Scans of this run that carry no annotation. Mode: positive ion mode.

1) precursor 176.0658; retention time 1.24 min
176.066 <1.000>;
159.076 <0.138>;
130.122 <0.231>;
128.951 <0.118>;
125.003 <0.164>;
118.086 <0.120>;
73.084 <0.127>;
72.081 <0.128>;
70.065 <0.182>;
55.935 <0.115>

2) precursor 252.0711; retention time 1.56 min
229.054 <0.188>;
187.008 <0.275>;
144.961 <1.000>;
136.062 <0.079>;
126.950 <0.064>;
116.966 <0.613>;
98.955 <0.084>;
80.945 <0.117>

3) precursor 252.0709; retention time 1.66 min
229.055 <0.209>;
193.086 <0.060>;
187.008 <0.390>;
144.961 <1.000>;
136.061 <0.061>;
126.951 <0.071>;
116.966 <0.561>;
98.955 <0.172>;
80.945 <0.084>;
76.918 <0.052>

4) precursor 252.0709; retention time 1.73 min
229.055 <0.215>;
199.846 <0.043>;
187.007 <0.253>;
149.133 <0.041>;
144.961 <1.000>;
136.062 <0.075>;
116.966 <0.626>;
104.107 <0.050>;
98.955 <0.138>;
80.945 <0.109>

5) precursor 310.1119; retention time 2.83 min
297.786 <0.156>;
282.076 <0.712>;
274.092 <0.529>;
238.086 <1.000>;
210.090 <0.210>;
210.054 <0.352>;
197.044 <0.254>;
167.035 <0.247>;
162.803 <0.167>;
121.028 <0.403>

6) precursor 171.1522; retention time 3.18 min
171.152 <1.000>;
148.979 <0.254>;
130.968 <0.133>;
111.045 <0.054>;
107.952 <0.094>;
89.941 <0.165>;
89.072 <0.863>;
83.087 <0.286>;
72.046 <0.911>;
55.055 <0.294>

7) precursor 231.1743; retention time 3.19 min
231.174 <0.106>;
132.104 <0.041>;
86.098 <1.000>;
72.082 <0.780>;
69.071 <0.079>;
55.055 <0.072>

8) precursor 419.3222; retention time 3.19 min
149.026 <0.837>;
127.150 <0.083>;
121.030 <0.040>;
86.098 <0.193>;
85.102 <0.499>;
72.082 <0.103>;
71.087 <1.000>;
70.066 <0.281>;
57.071 <0.440>

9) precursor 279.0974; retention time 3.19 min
279.097 <1.000>;
219.060 <0.313>;
204.046 <0.096>;
201.049 <0.249>;
173.054 <0.054>;
149.026 <0.851>;
124.089 <0.097>;
108.046 <0.068>;
105.072 <0.058>;
91.056 <0.068>

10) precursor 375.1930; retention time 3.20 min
244.096 <0.907>;
226.085 <0.309>;
216.101 <0.521>;
199.074 <0.272>;
132.104 <0.269>;
102.056 <0.772>;
87.056 <0.584>;
86.098 <0.880>;
84.046 <1.000>;
72.082 <0.448>

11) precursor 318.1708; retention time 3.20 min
187.074 <0.727>;
159.079 <0.530>;
157.078 <0.151>;
141.068 <0.592>;
132.104 <0.446>;
124.041 <0.185>;
102.056 <0.543>;
86.098 <1.000>;
84.045 <0.448>;
70.066 <0.175>

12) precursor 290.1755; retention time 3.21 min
203.141 <0.121>;
159.079 <0.836>;
140.109 <0.104>;
132.104 <0.496>;
131.083 <1.000>;
87.057 <0.199>;
86.098 <0.731>;
86.061 <0.162>;
74.061 <0.141>;
60.045 <0.482>

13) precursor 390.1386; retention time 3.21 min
215.088 <0.142>;
167.084 <0.827>;
148.062 <0.849>;
130.052 <0.336>;
104.054 <0.145>;
102.056 <0.511>;
86.098 <0.205>;
84.046 <1.000>;
61.012 <0.132>;
56.051 <0.402>

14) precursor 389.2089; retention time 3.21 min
371.196 <0.302>;
240.101 <0.278>;
212.106 <0.293>;
167.084 <0.215>;
132.104 <0.557>;
129.068 <0.295>;
102.056 <0.190>;
86.098 <0.734>;
84.046 <1.000>;
83.061 <0.416>

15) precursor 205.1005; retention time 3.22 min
188.073 <1.000>;
170.062 <0.071>;
159.094 <0.092>;
146.062 <0.863>;
144.083 <0.183>;
143.075 <0.050>;
132.083 <0.087>;
118.067 <0.330>

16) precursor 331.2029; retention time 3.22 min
313.192 <0.474>;
200.106 <0.382>;
186.126 <0.249>;
155.083 <0.352>;
154.100 <0.368>;
132.104 <0.641>;
86.098 <1.000>;
84.046 <0.553>;
83.062 <0.592>;
72.082 <0.350>

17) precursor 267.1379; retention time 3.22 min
267.138 <0.224>;
249.127 <0.045>;
221.132 <0.059>;
166.089 <0.396>;
137.062 <0.043>;
120.083 <0.401>;
74.061 <1.000>;
58.066 <0.045>;
56.051 <0.161>

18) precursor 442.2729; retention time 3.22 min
230.117 <0.819>;
213.089 <0.085>;
133.062 <0.057>;
86.098 <0.289>;
72.082 <0.080>;
70.066 <1.000>

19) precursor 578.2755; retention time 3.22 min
441.205 <0.149>;
395.199 <0.167>;
328.117 <0.206>;
241.085 <0.181>;
231.101 <0.155>;
173.131 <0.329>;
102.056 <0.359>;
86.098 <1.000>;
84.046 <0.654>;
60.045 <0.354>

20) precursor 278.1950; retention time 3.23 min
278.194 <1.000>;
233.136 <0.271>;
218.112 <0.083>;
205.104 <0.104>;
191.088 <0.226>;
155.088 <0.100>;
117.072 <0.282>;
105.071 <0.349>;
91.056 <0.481>;
84.082 <0.107>

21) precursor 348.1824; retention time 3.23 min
217.086 <1.000>;
189.090 <0.747>;
154.052 <0.223>;
144.068 <0.254>;
132.104 <0.433>;
126.057 <0.674>;
102.057 <0.300>;
86.098 <0.830>;
84.046 <0.406>;
60.045 <0.360>

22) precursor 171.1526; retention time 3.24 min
171.152 <1.000>;
148.980 <0.320>;
130.969 <0.126>;
107.952 <0.059>;
89.941 <0.125>;
89.072 <0.820>;
83.087 <0.284>;
79.056 <0.048>;
72.046 <0.927>;
55.056 <0.253>

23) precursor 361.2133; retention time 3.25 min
343.203 <0.465>;
230.117 <0.257>;
184.111 <0.253>;
140.073 <0.489>;
132.104 <0.592>;
86.098 <1.000>;
84.046 <0.455>;
83.062 <0.493>;
74.061 <0.552>;
72.082 <0.238>

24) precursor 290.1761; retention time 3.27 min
219.136 <0.137>;
159.079 <0.876>;
140.110 <0.099>;
132.104 <0.564>;
131.084 <1.000>;
87.057 <0.204>;
86.098 <0.749>;
86.062 <0.110>;
84.082 <0.104>;
60.045 <0.684>

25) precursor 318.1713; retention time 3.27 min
201.127 <0.349>;
187.074 <0.722>;
173.131 <0.527>;
159.079 <0.585>;
141.068 <0.543>;
132.104 <0.541>;
102.056 <0.253>;
86.098 <1.000>;
84.046 <0.372>;
72.082 <0.200>

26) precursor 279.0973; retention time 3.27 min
279.097 <1.000>;
219.060 <0.351>;
204.047 <0.115>;
201.049 <0.256>;
149.026 <0.957>;
124.089 <0.118>;
117.072 <0.110>;
108.046 <0.090>;
105.072 <0.118>;
91.055 <0.200>

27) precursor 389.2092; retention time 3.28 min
371.199 <0.330>;
240.102 <0.193>;
212.106 <0.287>;
167.084 <0.153>;
132.104 <0.547>;
129.068 <0.220>;
102.057 <0.200>;
86.098 <0.750>;
84.046 <1.000>;
83.062 <0.457>

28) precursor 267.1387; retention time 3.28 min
267.138 <0.187>;
249.126 <0.054>;
221.132 <0.079>;
166.089 <0.382>;
120.083 <0.507>;
74.061 <1.000>;
56.051 <0.166>

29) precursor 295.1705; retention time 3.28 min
295.168 <0.055>;
277.122 <0.179>;
231.117 <0.152>;
182.084 <0.094>;
166.089 <0.203>;
136.078 <0.093>;
120.083 <0.468>;
86.098 <1.000>;
84.046 <0.263>;
69.071 <0.053>

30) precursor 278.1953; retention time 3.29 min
278.194 <1.000>;
233.136 <0.328>;
218.112 <0.111>;
205.104 <0.107>;
191.088 <0.207>;
155.088 <0.079>;
117.072 <0.367>;
105.071 <0.381>;
91.056 <0.450>;
84.082 <0.136>

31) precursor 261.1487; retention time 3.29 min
261.148 <0.166>;
213.090 <0.148>;
167.084 <0.204>;
150.060 <0.192>;
132.104 <0.424>;
130.052 <0.141>;
104.054 <0.133>;
86.098 <1.000>;
84.046 <0.780>;
56.050 <0.175>

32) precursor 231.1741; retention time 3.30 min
231.174 <0.135>;
185.167 <0.043>;
132.104 <0.051>;
86.098 <1.000>;
72.082 <0.926>;
55.055 <0.079>

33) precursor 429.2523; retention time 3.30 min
429.252 <1.000>;
316.167 <0.080>;
197.095 <0.252>;
179.084 <0.083>;
127.088 <0.082>;
112.088 <0.108>;
88.041 <0.100>;
86.098 <0.120>;
82.066 <0.155>;
70.066 <0.528>

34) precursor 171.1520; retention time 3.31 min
171.152 <1.000>;
148.979 <0.270>;
130.969 <0.106>;
107.952 <0.063>;
89.941 <0.103>;
89.072 <0.881>;
83.087 <0.274>;
72.082 <0.078>;
72.046 <0.965>;
55.055 <0.278>

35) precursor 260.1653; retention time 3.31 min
260.164 <0.041>;
215.143 <0.041>;
189.126 <0.473>;
143.121 <0.237>;
132.104 <0.664>;
129.068 <0.219>;
113.061 <0.045>;
101.073 <0.153>;
86.098 <1.000>

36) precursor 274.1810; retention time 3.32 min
274.181 <0.079>;
203.143 <0.229>;
157.136 <0.091>;
157.100 <0.082>;
143.084 <0.844>;
132.104 <0.690>;
129.104 <0.289>;
115.088 <1.000>;
86.098 <0.804>;
72.082 <0.387>

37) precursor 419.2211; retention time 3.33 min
219.137 <0.453>;
201.091 <0.246>;
173.095 <0.234>;
149.026 <1.000>;
102.057 <0.384>;
86.098 <0.452>;
85.103 <0.646>;
71.087 <0.983>;
60.046 <0.211>;
57.071 <0.532>

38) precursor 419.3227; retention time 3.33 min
219.137 <0.427>;
201.090 <0.220>;
149.026 <0.919>;
102.057 <0.356>;
86.098 <0.354>;
85.103 <0.598>;
84.045 <0.222>;
71.087 <1.000>;
70.066 <0.214>;
57.071 <0.560>

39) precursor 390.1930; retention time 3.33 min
241.086 <0.192>;
231.102 <0.103>;
195.080 <0.105>;
167.084 <0.241>;
148.063 <0.151>;
132.104 <0.643>;
102.057 <0.438>;
86.098 <0.695>;
84.046 <1.000>;
56.051 <0.131>

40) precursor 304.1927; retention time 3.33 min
173.095 <1.000>;
159.116 <0.182>;
145.100 <0.770>;
132.104 <0.251>;
113.061 <0.149>;
101.073 <0.134>;
100.077 <0.404>;
86.098 <0.612>;
74.061 <0.800>;
72.082 <0.200>

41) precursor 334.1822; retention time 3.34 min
221.096 <1.000>;
203.106 <0.210>;
203.085 <0.144>;
175.090 <0.651>;
158.062 <0.413>;
132.047 <0.152>;
130.088 <0.195>;
130.067 <0.348>;
86.098 <0.839>;
74.061 <0.229>

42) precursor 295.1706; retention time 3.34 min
295.170 <0.056>;
277.122 <0.082>;
231.116 <0.063>;
182.084 <0.147>;
166.089 <0.106>;
165.057 <0.052>;
136.078 <0.069>;
120.083 <0.245>;
86.098 <1.000>;
84.046 <0.142>

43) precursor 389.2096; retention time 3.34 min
371.197 <0.388>;
258.112 <0.174>;
212.107 <0.247>;
132.104 <0.528>;
129.068 <0.179>;
102.057 <0.428>;
86.098 <0.888>;
84.046 <1.000>;
83.062 <0.391>;
72.082 <0.239>

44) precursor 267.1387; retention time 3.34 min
267.138 <0.171>;
249.128 <0.046>;
221.130 <0.054>;
166.089 <0.372>;
136.079 <0.041>;
120.083 <0.488>;
74.061 <1.000>;
56.051 <0.168>

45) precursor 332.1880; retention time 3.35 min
259.194 <0.216>;
201.090 <0.455>;
173.095 <0.459>;
155.084 <0.274>;
139.114 <0.139>;
132.104 <0.518>;
102.057 <0.495>;
86.098 <1.000>;
84.046 <0.432>;
72.082 <0.182>

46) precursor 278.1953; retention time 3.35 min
278.194 <1.000>;
233.136 <0.361>;
218.112 <0.089>;
191.088 <0.200>;
155.088 <0.139>;
117.072 <0.297>;
105.072 <0.345>;
91.056 <0.569>;
84.082 <0.140>;
70.066 <0.082>

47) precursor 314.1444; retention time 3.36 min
286.112 <0.132>;
268.101 <1.000>;
212.110 <0.114>;
184.115 <0.063>;
116.073 <0.056>;
86.098 <0.041>;
72.082 <0.083>

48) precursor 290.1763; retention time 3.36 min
290.175 <0.156>;
189.127 <0.295>;
159.079 <0.665>;
143.120 <0.224>;
132.104 <0.439>;
131.084 <0.220>;
86.098 <0.812>;
74.061 <1.000>;
70.066 <0.144>;
56.051 <0.154>

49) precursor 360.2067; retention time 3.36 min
360.207 <0.438>;
123.119 <0.168>;
102.093 <1.000>;
86.098 <0.133>;
84.082 <0.131>;
81.071 <0.157>;
62.061 <0.067>

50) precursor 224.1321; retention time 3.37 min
224.132 <1.000>;
165.057 <0.342>;
121.067 <0.222>;
119.051 <0.096>;
95.051 <0.052>;
93.071 <0.692>;
91.056 <0.175>;
79.055 <0.215>;
60.082 <0.098>;
58.066 <0.130>

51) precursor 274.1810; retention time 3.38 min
274.179 <0.056>;
203.143 <0.200>;
194.172 <0.045>;
143.084 <0.745>;
132.104 <0.595>;
115.088 <1.000>;
86.098 <0.713>;
72.082 <0.187>

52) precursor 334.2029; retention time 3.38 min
221.095 <1.000>;
203.106 <0.513>;
175.111 <0.330>;
175.089 <0.662>;
158.063 <0.419>;
130.088 <0.623>;
130.067 <0.302>;
112.077 <0.176>;
86.098 <0.896>;
74.061 <0.523>

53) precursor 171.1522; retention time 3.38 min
171.152 <1.000>;
148.979 <0.222>;
130.968 <0.108>;
107.952 <0.061>;
89.941 <0.121>;
89.072 <0.806>;
83.087 <0.315>;
79.056 <0.060>;
72.046 <0.966>;
55.055 <0.252>

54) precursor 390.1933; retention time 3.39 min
241.086 <0.207>;
231.100 <0.122>;
213.090 <0.117>;
195.080 <0.138>;
167.084 <0.113>;
132.104 <0.698>;
129.068 <0.102>;
102.057 <0.401>;
86.098 <0.773>;
84.046 <1.000>

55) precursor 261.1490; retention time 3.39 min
261.149 <0.178>;
244.122 <0.095>;
198.116 <0.109>;
167.085 <0.066>;
150.061 <0.074>;
132.104 <0.623>;
130.052 <0.101>;
86.098 <1.000>;
84.046 <0.681>;
72.082 <0.087>

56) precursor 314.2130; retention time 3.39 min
314.212 <1.000>;
286.111 <0.104>;
268.205 <0.239>;
268.101 <0.874>;
212.110 <0.099>;
156.079 <0.142>;
112.088 <0.062>;
110.073 <0.979>;
95.062 <0.171>;
83.062 <0.092>

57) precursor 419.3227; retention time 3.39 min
219.136 <0.190>;
149.026 <0.801>;
102.057 <0.131>;
86.098 <0.262>;
85.102 <0.591>;
84.046 <0.126>;
74.061 <0.160>;
71.087 <1.000>;
70.066 <0.143>;
57.071 <0.483>

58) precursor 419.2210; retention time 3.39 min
219.138 <0.175>;
149.026 <0.806>;
132.104 <0.145>;
102.057 <0.189>;
86.098 <0.280>;
85.103 <0.568>;
74.061 <0.193>;
71.087 <1.000>;
70.066 <0.168>;
57.071 <0.475>

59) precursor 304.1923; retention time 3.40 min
203.142 <0.105>;
173.095 <1.000>;
145.099 <0.958>;
132.104 <0.309>;
101.073 <0.284>;
100.077 <0.386>;
86.098 <0.521>;
74.061 <0.892>;
72.082 <0.126>;
56.051 <0.123>

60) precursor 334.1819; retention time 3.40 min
221.095 <1.000>;
203.106 <0.455>;
175.110 <0.268>;
175.089 <0.625>;
158.062 <0.364>;
130.088 <0.551>;
130.067 <0.255>;
112.077 <0.190>;
86.098 <0.905>;
74.061 <0.521>

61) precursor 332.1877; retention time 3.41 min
259.195 <0.267>;
201.090 <0.986>;
173.095 <0.812>;
155.084 <0.320>;
132.104 <0.486>;
102.057 <1.000>;
86.098 <0.929>;
84.082 <0.412>;
84.046 <0.513>;
72.082 <0.436>

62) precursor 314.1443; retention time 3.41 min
286.112 <0.055>;
268.206 <0.262>;
268.101 <0.511>;
212.110 <0.072>;
156.079 <0.169>;
112.089 <0.061>;
110.073 <1.000>;
95.062 <0.164>;
93.046 <0.061>;
83.062 <0.088>

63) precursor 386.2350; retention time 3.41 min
386.234 <1.000>;
340.228 <0.190>;
156.079 <0.117>;
112.089 <0.055>;
110.073 <0.911>;
95.062 <0.142>;
93.046 <0.060>;
83.062 <0.103>;
70.066 <0.050>

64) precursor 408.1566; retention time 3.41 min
358.118 <0.489>;
238.074 <0.223>;
220.064 <0.154>;
179.037 <1.000>;
178.053 <0.256>;
151.041 <0.466>;
150.057 <0.224>;
86.098 <0.170>;
72.082 <0.150>;
70.066 <0.186>

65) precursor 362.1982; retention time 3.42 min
231.101 <1.000>;
203.106 <0.768>;
140.073 <0.493>;
132.104 <0.341>;
102.057 <0.309>;
101.073 <0.195>;
86.098 <0.521>;
84.082 <0.450>;
84.046 <0.453>;
74.061 <0.588>

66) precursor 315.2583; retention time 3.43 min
269.209 <0.333>;
269.104 <0.865>;
259.195 <0.293>;
203.131 <0.815>;
139.114 <0.426>;
121.103 <0.422>;
111.076 <0.536>;
110.073 <1.000>;
70.066 <0.228>;
69.071 <0.281>

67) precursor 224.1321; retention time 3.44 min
224.132 <1.000>;
165.057 <0.400>;
121.067 <0.230>;
119.051 <0.094>;
95.051 <0.050>;
93.071 <0.679>;
91.056 <0.165>;
79.055 <0.231>;
60.082 <0.107>;
58.066 <0.142>

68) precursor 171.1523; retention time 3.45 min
171.152 <0.977>;
148.979 <0.178>;
130.968 <0.133>;
111.046 <0.083>;
107.953 <0.058>;
89.941 <0.099>;
89.072 <0.879>;
83.087 <0.282>;
72.046 <1.000>;
55.055 <0.243>

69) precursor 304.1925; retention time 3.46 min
173.095 <0.877>;
145.099 <1.000>;
132.104 <0.196>;
113.061 <0.156>;
101.073 <0.240>;
100.077 <0.270>;
86.098 <0.518>;
84.046 <0.159>;
74.061 <0.894>;
56.051 <0.183>

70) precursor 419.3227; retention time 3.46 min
288.123 <0.078>;
149.026 <0.832>;
127.150 <0.075>;
86.098 <0.325>;
85.102 <0.592>;
74.061 <0.113>;
72.082 <0.095>;
71.087 <1.000>;
70.066 <0.087>;
57.071 <0.484>

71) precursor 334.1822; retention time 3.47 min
221.096 <0.832>;
203.106 <0.398>;
175.110 <0.204>;
175.089 <0.504>;
158.062 <0.302>;
130.089 <0.410>;
130.067 <0.252>;
86.098 <1.000>;
74.061 <0.352>;
70.066 <0.204>

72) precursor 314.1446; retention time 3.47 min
286.112 <0.111>;
268.206 <0.197>;
268.101 <1.000>;
212.110 <0.175>;
184.115 <0.099>;
156.079 <0.147>;
110.073 <0.886>;
95.062 <0.109>;
72.082 <0.072>;
70.066 <0.235>

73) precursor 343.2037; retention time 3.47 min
343.203 <0.089>;
326.176 <0.112>;
309.149 <0.132>;
267.138 <0.113>;
229.158 <0.145>;
228.137 <0.062>;
200.143 <0.109>;
155.084 <0.111>;
86.098 <0.300>;
70.066 <1.000>

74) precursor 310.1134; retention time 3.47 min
310.113 <1.000>;
282.080 <0.273>;
274.097 <0.124>;
238.090 <0.561>;
210.095 <0.139>;
210.058 <0.214>;
182.063 <0.072>;
121.031 <0.132>;
84.046 <0.057>;
70.066 <0.072>

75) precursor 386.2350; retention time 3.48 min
386.234 <1.000>;
340.229 <0.198>;
156.079 <0.136>;
112.089 <0.053>;
110.073 <0.847>;
95.062 <0.146>;
93.046 <0.059>;
83.062 <0.094>;
70.066 <0.046>

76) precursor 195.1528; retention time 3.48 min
195.153 <0.960>;
178.126 <0.529>;
150.131 <0.064>;
126.094 <0.094>;
116.970 <0.055>;
93.071 <0.058>;
89.061 <0.266>;
83.087 <0.097>;
70.066 <1.000>;
55.055 <0.120>

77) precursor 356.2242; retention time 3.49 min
356.223 <1.000>;
310.217 <0.181>;
156.079 <0.159>;
112.089 <0.039>;
110.073 <0.969>;
95.062 <0.120>;
93.046 <0.050>;
83.062 <0.088>

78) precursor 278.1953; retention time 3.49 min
278.195 <1.000>;
233.136 <0.292>;
219.060 <0.218>;
191.089 <0.151>;
155.088 <0.137>;
117.072 <0.298>;
105.072 <0.324>;
91.056 <0.440>;
84.082 <0.156>;
70.066 <0.140>

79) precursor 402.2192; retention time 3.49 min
402.218 <1.000>;
202.111 <0.957>;
145.052 <0.654>;
123.119 <0.355>;
110.073 <0.370>;
86.098 <0.424>;
84.082 <0.460>;
81.071 <0.269>;
72.082 <0.354>;
70.066 <0.343>

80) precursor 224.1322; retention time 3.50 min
224.132 <1.000>;
165.057 <0.407>;
121.067 <0.258>;
119.051 <0.080>;
95.051 <0.068>;
93.071 <0.754>;
91.056 <0.201>;
79.055 <0.230>;
60.082 <0.073>;
58.066 <0.136>

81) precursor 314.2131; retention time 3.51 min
314.212 <0.593>;
286.112 <0.104>;
268.205 <0.126>;
268.101 <1.000>;
212.110 <0.154>;
184.115 <0.087>;
156.079 <0.096>;
110.073 <0.547>;
95.062 <0.074>;
70.066 <0.237>

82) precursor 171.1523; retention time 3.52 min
171.152 <1.000>;
153.093 <0.070>;
148.980 <0.178>;
130.969 <0.097>;
125.098 <0.076>;
89.941 <0.113>;
89.072 <0.806>;
83.087 <0.264>;
72.046 <0.948>;
55.055 <0.224>

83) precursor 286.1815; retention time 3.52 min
286.180 <0.092>;
229.158 <0.045>;
155.084 <0.208>;
127.089 <0.304>;
116.073 <0.131>;
86.098 <0.098>;
70.066 <1.000>

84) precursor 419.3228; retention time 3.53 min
180.104 <0.068>;
149.026 <1.000>;
129.104 <0.054>;
127.150 <0.098>;
86.098 <0.236>;
85.103 <0.509>;
74.061 <0.059>;
72.082 <0.104>;
71.087 <0.984>;
57.071 <0.508>

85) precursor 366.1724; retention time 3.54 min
201.090 <0.636>;
185.132 <0.106>;
173.095 <0.582>;
166.089 <0.412>;
155.084 <0.181>;
120.083 <1.000>;
102.057 <0.708>;
86.098 <0.469>;
84.046 <0.384>;
72.082 <0.198>

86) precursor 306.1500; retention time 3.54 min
306.150 <0.565>;
205.100 <0.628>;
188.073 <1.000>;
159.094 <0.114>;
146.062 <0.510>;
144.083 <0.144>;
130.067 <0.140>;
118.067 <0.129>;
74.061 <0.766>;
56.051 <0.123>

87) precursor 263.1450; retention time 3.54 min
263.144 <0.225>;
150.061 <0.057>;
104.055 <0.198>;
86.098 <0.420>;
70.066 <1.000>;
61.012 <0.074>;
56.051 <0.125>

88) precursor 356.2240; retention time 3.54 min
356.223 <1.000>;
310.217 <0.171>;
156.079 <0.200>;
112.089 <0.048>;
110.073 <0.971>;
95.062 <0.131>;
93.046 <0.065>;
83.062 <0.084>

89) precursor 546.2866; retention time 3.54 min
300.161 <0.252>;
247.133 <0.154>;
187.074 <0.131>;
159.079 <0.135>;
141.068 <0.093>;
102.057 <0.082>;
86.098 <1.000>;
84.046 <0.087>;
72.082 <0.291>;
70.066 <0.083>

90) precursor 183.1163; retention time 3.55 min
183.116 <0.219>;
166.089 <0.314>;
138.094 <0.097>;
124.078 <1.000>;
113.966 <0.379>;
110.062 <0.088>;
97.970 <0.093>;
96.082 <0.130>;
72.938 <0.088>;
56.943 <0.093>

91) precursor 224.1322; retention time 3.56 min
224.132 <1.000>;
165.057 <0.406>;
121.067 <0.207>;
119.051 <0.088>;
95.051 <0.056>;
93.071 <0.694>;
91.056 <0.171>;
79.055 <0.187>;
60.082 <0.107>;
58.066 <0.143>

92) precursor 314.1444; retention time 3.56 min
286.111 <0.130>;
268.101 <1.000>;
212.110 <0.130>;
184.115 <0.078>;
70.066 <0.104>

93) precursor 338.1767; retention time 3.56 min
173.095 <0.764>;
166.089 <0.535>;
145.100 <1.000>;
120.083 <0.606>;
101.073 <0.239>;
100.077 <0.136>;
84.046 <0.122>;
74.061 <0.633>;
72.082 <0.129>;
56.051 <0.150>

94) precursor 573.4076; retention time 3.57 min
573.407 <0.804>;
314.212 <0.151>;
201.127 <0.347>;
173.131 <0.727>;
130.088 <0.200>;
129.104 <0.265>;
86.098 <1.000>;
84.082 <0.274>;
72.082 <0.180>;
70.066 <0.222>

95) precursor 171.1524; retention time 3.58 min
171.152 <0.944>;
153.094 <0.078>;
148.979 <0.212>;
130.969 <0.122>;
111.046 <0.077>;
89.072 <0.974>;
83.087 <0.334>;
72.046 <1.000>;
67.055 <0.094>;
55.055 <0.223>

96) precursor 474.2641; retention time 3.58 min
343.166 <0.147>;
243.138 <0.149>;
214.122 <0.209>;
102.057 <0.131>;
87.057 <0.108>;
86.098 <0.393>;
84.082 <0.149>;
84.046 <0.235>;
72.082 <1.000>;
70.066 <0.191>

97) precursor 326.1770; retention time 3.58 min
214.111 <0.205>;
211.148 <0.161>;
186.116 <0.600>;
183.152 <0.224>;
116.073 <0.182>;
113.073 <0.205>;
101.025 <0.143>;
86.098 <1.000>;
84.082 <0.118>;
70.066 <0.640>

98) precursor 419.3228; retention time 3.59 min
180.104 <0.090>;
149.026 <0.967>;
127.150 <0.092>;
86.098 <0.123>;
85.102 <0.512>;
74.061 <0.066>;
72.082 <0.221>;
71.087 <1.000>;
70.066 <0.079>;
57.071 <0.502>

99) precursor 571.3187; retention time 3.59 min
243.138 <0.082>;
230.117 <0.975>;
215.143 <0.268>;
213.091 <0.079>;
197.132 <0.056>;
133.063 <0.072>;
86.098 <0.191>;
84.046 <0.058>;
72.082 <0.215>;
70.066 <1.000>

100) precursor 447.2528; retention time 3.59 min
229.122 <0.297>;
219.137 <0.320>;
201.127 <0.331>;
173.131 <0.087>;
132.104 <0.188>;
102.057 <0.184>;
86.098 <0.288>;
84.046 <0.102>;
72.082 <1.000>;
60.046 <0.164>

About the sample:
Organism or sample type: Mus musculus
Acquired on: Q Exactive
Title: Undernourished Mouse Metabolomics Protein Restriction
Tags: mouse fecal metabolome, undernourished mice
